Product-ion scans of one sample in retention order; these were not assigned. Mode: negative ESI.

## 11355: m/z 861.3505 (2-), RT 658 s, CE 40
ions = [(146.0918, 130), (206.5301, 147), (300.9902, 999), (316.9492, 144), (322.5516, 131), (337.1090, 148), (384.9402, 144), (500.9887, 139), (589.5045, 152), (710.1609, 358)]

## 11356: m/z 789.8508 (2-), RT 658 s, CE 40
ions = [(116.6882, 66), (130.0703, 65), (197.4741, 70), (213.9883, 175), (214.0128, 999), (219.8055, 80), (300.9769, 295), (316.0764, 74), (505.7024, 77), (532.6391, 81), (1209.3516, 77)]

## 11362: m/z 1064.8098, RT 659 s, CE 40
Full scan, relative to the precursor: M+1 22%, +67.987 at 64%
ions = [(300.9757, 999), (301.0193, 392), (311.2082, 131), (712.7810, 401), (782.6149, 129), (886.6790, 152)]

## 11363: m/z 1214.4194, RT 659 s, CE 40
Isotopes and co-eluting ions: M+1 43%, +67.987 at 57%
ions = [(152.8484, 149), (297.1084, 201), (300.9781, 999), (710.1794, 344), (815.7529, 196)]

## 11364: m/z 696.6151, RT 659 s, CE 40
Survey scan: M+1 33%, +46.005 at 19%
ions = [(213.7633, 999), (213.7892, 141), (300.9888, 348), (616.1433, 76), (696.6157, 400)]

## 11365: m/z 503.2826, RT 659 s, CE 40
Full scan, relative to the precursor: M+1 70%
ions = [(97.0182, 56), (99.9250, 342), (125.0240, 68), (207.9485, 112), (228.9675, 53), (301.0021, 288), (333.8352, 63), (380.6922, 63), (503.2838, 999)]

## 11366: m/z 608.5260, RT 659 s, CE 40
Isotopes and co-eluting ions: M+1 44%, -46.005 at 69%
ions = [(74.9859, 107), (105.9109, 124), (124.0010, 113), (164.1856, 100), (300.9845, 999), (345.1847, 90), (562.5365, 117)]

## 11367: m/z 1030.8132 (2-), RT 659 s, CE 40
ions = [(161.8069, 176), (218.8525, 186), (294.2520, 175), (300.9650, 349), (301.0066, 999), (369.7185, 193), (710.8741, 354), (710.9978, 254), (1720.7052, 224)]

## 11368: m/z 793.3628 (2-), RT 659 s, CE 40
ions = [(112.9845, 999), (180.9739, 180), (221.6277, 276), (221.6498, 371), (221.6717, 320), (248.9604, 289), (300.9775, 648), (384.9384, 294), (394.7978, 183)]

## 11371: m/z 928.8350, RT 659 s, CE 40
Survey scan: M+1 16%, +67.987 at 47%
ions = [(140.1837, 287), (159.1494, 332), (300.9954, 999), (500.7586, 315), (725.4752, 374), (733.6347, 367), (751.1639, 317)]

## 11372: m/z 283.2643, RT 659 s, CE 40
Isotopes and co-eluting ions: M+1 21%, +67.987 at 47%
ions = [(214.9969, 23), (216.9920, 31), (223.0037, 32), (262.9970, 26), (267.0804, 116), (268.0903, 41), (283.2642, 999)]

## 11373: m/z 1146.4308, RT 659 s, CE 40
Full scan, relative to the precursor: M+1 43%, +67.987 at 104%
ions = [(100.9698, 52), (112.9854, 80), (214.0054, 999), (279.2372, 115), (300.9894, 267), (806.5075, 75)]

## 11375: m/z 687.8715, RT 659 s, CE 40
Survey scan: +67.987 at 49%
ions = [(197.7748, 216), (255.9980, 199), (300.9667, 323), (301.0078, 999), (542.7357, 208)]

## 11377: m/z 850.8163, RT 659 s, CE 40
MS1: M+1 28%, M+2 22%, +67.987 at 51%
ions = [(62.4555, 93), (88.2179, 50), (167.7382, 45), (199.3106, 55), (213.4600, 999), (227.5643, 56), (300.9958, 285), (423.9998, 50)]

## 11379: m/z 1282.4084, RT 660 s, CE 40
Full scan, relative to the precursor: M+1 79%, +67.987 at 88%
ions = [(107.9973, 155), (118.0554, 147), (300.9133, 184), (300.9814, 999), (301.0440, 474), (301.0955, 144), (317.2318, 155), (378.2692, 169), (713.9174, 162)]

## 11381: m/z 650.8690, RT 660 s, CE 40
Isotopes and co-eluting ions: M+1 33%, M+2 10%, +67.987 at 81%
ions = [(81.9939, 99), (159.1184, 127), (174.9575, 150), (215.0747, 255), (215.0994, 999), (263.2728, 96), (293.7688, 99), (301.0124, 184), (307.3054, 101), (477.8437, 105)]

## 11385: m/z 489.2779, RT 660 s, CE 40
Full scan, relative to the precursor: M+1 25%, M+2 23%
ions = [(125.0244, 46), (283.1106, 999), (301.0052, 47), (489.2780, 146)]

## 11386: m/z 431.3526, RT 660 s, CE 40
ions = [(83.8880, 115), (112.9853, 137), (114.9889, 195), (130.9842, 420), (139.9579, 111), (158.9774, 999), (226.9663, 613), (232.8766, 134), (245.3089, 116), (283.0002, 168), (294.9566, 215), (300.9840, 293), (403.3672, 210)]

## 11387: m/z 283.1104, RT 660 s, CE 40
ions = [(66.0982, 11), (89.0238, 14), (194.9886, 17), (214.9956, 14), (216.9912, 16), (223.0016, 18), (262.9962, 21), (267.0796, 104), (268.0885, 22), (283.1104, 999)]

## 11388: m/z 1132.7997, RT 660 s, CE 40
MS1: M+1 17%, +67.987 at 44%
ions = [(168.2151, 146), (192.9557, 147), (200.7594, 150), (216.1387, 322), (216.1638, 999), (241.1423, 145), (250.0517, 145), (300.9901, 458), (733.5939, 155)]

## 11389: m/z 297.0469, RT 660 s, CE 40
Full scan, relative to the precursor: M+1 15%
ions = [(78.0150, 50), (89.0875, 47), (92.0788, 45), (92.9278, 163), (102.9561, 118), (132.9810, 109), (149.0087, 481), (160.9776, 200), (163.8542, 46), (228.9673, 82), (228.9907, 81), (264.9855, 232), (269.1447, 54), (276.9911, 89), (281.0192, 78), (295.3053, 50), (297.0473, 999)]

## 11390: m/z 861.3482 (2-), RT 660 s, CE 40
ions = [(180.9732, 313), (221.6261, 275), (221.6468, 584), (221.6684, 388), (221.7033, 277), (298.2188, 273), (301.0018, 999), (384.9360, 358), (870.4130, 290), (1133.0975, 371), (1245.0654, 324)]

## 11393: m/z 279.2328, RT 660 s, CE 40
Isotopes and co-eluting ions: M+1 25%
ions = [(211.0007, 6), (238.9972, 17), (243.0467, 6), (259.0030, 12), (279.2330, 999)]

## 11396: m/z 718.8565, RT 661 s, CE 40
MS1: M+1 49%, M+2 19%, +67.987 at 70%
ions = [(65.9416, 103), (75.0371, 94), (103.8793, 94), (240.1436, 106), (300.9997, 999), (392.1339, 93), (711.9146, 217)]

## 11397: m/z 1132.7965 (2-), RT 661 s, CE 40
ions = [(170.8697, 276), (211.8561, 295), (300.9679, 843), (301.0113, 999), (397.7797, 270), (709.9067, 601)]

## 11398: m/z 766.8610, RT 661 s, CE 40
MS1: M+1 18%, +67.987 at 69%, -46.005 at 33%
ions = [(56.9709, 150), (189.9776, 197), (279.2363, 255), (300.9758, 999), (301.0171, 302), (386.4252, 177), (506.9112, 180), (709.9985, 520)]

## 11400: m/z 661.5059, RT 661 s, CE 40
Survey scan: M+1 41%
ions = [(62.9351, 494), (300.9724, 953), (301.0122, 999), (315.9592, 531)]

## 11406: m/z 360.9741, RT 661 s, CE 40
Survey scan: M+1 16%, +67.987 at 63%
ions = [(89.0233, 872), (112.9853, 142), (157.0108, 999), (216.1080, 505), (216.1341, 159), (225.0019, 78), (236.1073, 72), (293.1812, 98), (300.9948, 294), (341.0039, 103)]

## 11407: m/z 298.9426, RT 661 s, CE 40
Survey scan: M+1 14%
ions = [(79.9563, 236), (94.9245, 66), (98.9551, 82), (150.9889, 74), (259.0043, 53), (264.0730, 39), (278.9886, 107), (282.9958, 194), (298.9432, 999)]

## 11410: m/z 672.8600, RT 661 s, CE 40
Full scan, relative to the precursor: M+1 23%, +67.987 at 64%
ions = [(55.5481, 65), (62.4549, 182), (213.4345, 405), (213.4604, 999), (300.1274, 82), (301.0035, 306)]

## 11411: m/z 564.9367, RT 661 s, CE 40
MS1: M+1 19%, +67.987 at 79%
ions = [(75.0061, 87), (89.0240, 434), (112.9857, 314), (157.0112, 441), (216.1869, 999), (225.0011, 113), (279.2352, 156), (292.9900, 179), (300.9812, 260), (403.6971, 102), (438.3926, 94), (504.3186, 265)]

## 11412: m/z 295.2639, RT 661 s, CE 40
ions = [(86.9930, 46), (102.9884, 46), (114.9875, 146), (130.9826, 490), (158.9776, 999), (216.1777, 141), (226.9667, 145), (226.9946, 46)]

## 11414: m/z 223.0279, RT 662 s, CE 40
ions = [(74.9896, 81), (93.0003, 25), (112.9857, 9), (149.0087, 72), (182.9892, 6), (202.9952, 9), (206.9968, 39), (223.0281, 999)]

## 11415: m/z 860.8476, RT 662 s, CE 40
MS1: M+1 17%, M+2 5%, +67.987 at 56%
ions = [(62.4585, 61), (62.4617, 55), (82.1458, 45), (165.2881, 49), (168.5886, 54), (213.3788, 999), (301.0026, 260)]

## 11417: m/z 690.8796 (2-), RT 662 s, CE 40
ions = [(125.3682, 44), (143.8224, 49), (155.3357, 52), (213.4584, 999), (300.9776, 186), (1302.7180, 64)]

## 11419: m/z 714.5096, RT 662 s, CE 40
ions = [(78.9585, 299), (152.9963, 301), (255.2334, 999), (300.9656, 181), (301.0068, 678), (335.7534, 131), (452.7964, 121), (612.2314, 116), (710.8062, 189), (710.9282, 217), (714.5094, 516)]

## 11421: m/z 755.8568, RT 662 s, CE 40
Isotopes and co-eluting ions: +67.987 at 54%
ions = [(77.9698, 171), (300.9954, 999), (339.2719, 195), (471.7719, 197)]

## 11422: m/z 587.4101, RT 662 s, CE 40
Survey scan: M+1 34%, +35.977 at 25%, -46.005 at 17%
ions = [(110.9748, 999), (133.0293, 278), (148.9275, 137), (178.9489, 156), (178.9646, 471), (270.0917, 157), (291.8124, 142), (300.9911, 870), (314.9384, 177), (396.3449, 129), (587.4119, 787)]

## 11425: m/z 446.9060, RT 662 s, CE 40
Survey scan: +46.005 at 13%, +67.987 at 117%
ions = [(146.9602, 420), (174.9553, 999), (225.0100, 43), (242.9434, 437), (300.9825, 77), (310.9355, 62)]

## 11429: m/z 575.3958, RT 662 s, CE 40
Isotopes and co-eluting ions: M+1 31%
ions = [(88.9756, 108), (98.9172, 149), (112.9856, 396), (117.0339, 133), (145.0287, 999), (151.0940, 125), (226.1410, 122), (254.1251, 131), (300.9720, 435), (301.0157, 249), (310.2368, 146), (483.3543, 257), (501.3646, 196), (575.3951, 802)]

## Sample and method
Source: Triticum aestivum
Instrument: Thermo Q Exactive HF-X Orbitrap
Material: grain
Strain: Zhengmai 7698
Method: negative polarity, C18
Extract: 80% methanol
Sample: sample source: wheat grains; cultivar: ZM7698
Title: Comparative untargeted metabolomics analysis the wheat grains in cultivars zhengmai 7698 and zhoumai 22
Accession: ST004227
